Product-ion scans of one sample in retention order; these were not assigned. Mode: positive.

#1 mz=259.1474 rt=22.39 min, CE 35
big peaks:
212.988, 236.005
mid-size peaks:
235.972, 253.969, 212.976, 231.000, 235.992, 230.964, 194.978, 250.948, 212.953, 209.968, 254.016, 253.982
small peaks:
217.994, 254.957, 73.016, 217.159, 57.071, 73.092

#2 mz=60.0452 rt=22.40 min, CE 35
big peaks:
60.045
small peaks:
60.082

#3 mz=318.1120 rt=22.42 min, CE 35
big peaks:
313.106, 294.935, 290.090, 295.096
mid-size peaks:
215.815, 248.043, 268.946, 294.952, 270.064, 288.075, 254.034, 276.940, 215.802, 272.081, 272.044, 230.033, 219.017, 318.110, 268.050, 292.924
small peaks:
286.059, 272.954, 295.938, 161.083, 72.968, 69.977, 169.077, 70.034, 214.080, 72.990

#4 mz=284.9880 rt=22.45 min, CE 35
big peaks:
128.954, 212.989, 236.005, 258.949, 235.972, 262.001
mid-size peaks:
111.880, 173.993, 69.954, 152.050, 70.061, 55.945

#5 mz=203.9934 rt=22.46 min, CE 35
big peaks:
154.998, 178.014
mid-size peaks:
173.009
small peaks:
136.988, 198.988, 160.004, 180.977

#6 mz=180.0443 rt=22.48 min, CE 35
big peaks:
154.010, 136.000, 135.992, 177.026, 159.016, 117.982
mid-size peaks:
99.971, 153.010, 134.999, 159.062, 154.003, 176.934, 159.008, 141.051, 56.966, 139.123
small peaks:
176.026, 158.923, 118.035, 136.046, 117.990, 177.072

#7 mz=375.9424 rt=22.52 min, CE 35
big peaks:
308.921, 212.989, 290.910, 352.923
mid-size peaks:
326.891, 350.071, 370.896, 194.979, 231.000, 124.032, 236.005, 342.922, 334.873, 311.205, 70.062, 211.039, 327.264, 132.870, 52.076

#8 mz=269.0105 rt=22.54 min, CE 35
big peaks:
176.026, 128.954, 153.010, 158.015
mid-size peaks:
134.999, 198.962, 172.867, 149.106, 188.988, 244.276, 170.054, 153.803, 110.986, 62.091, 125.955, 62.067, 228.916, 156.805, 82.955, 137.001, 69.972

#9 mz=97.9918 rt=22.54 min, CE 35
big peaks:
56.966

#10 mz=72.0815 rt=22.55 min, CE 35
big peaks:
72.082
mid-size peaks:
55.055
small peaks:
57.058

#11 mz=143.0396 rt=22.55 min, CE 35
big peaks:
120.024
mid-size peaks:
97.008, 138.034
small peaks:
78.998, 143.040

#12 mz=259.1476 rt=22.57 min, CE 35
big peaks:
212.989, 236.005
mid-size peaks:
235.972, 230.999, 194.978, 212.977, 254.016, 230.964, 212.953, 217.994, 235.992
small peaks:
253.982, 250.948, 217.961, 209.968, 253.968, 217.159, 254.957, 185.822

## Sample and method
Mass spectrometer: Q Exactive
Run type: standard
Method: HILIC positive mode DDA
Material: standard mix of compounds in water
Sample: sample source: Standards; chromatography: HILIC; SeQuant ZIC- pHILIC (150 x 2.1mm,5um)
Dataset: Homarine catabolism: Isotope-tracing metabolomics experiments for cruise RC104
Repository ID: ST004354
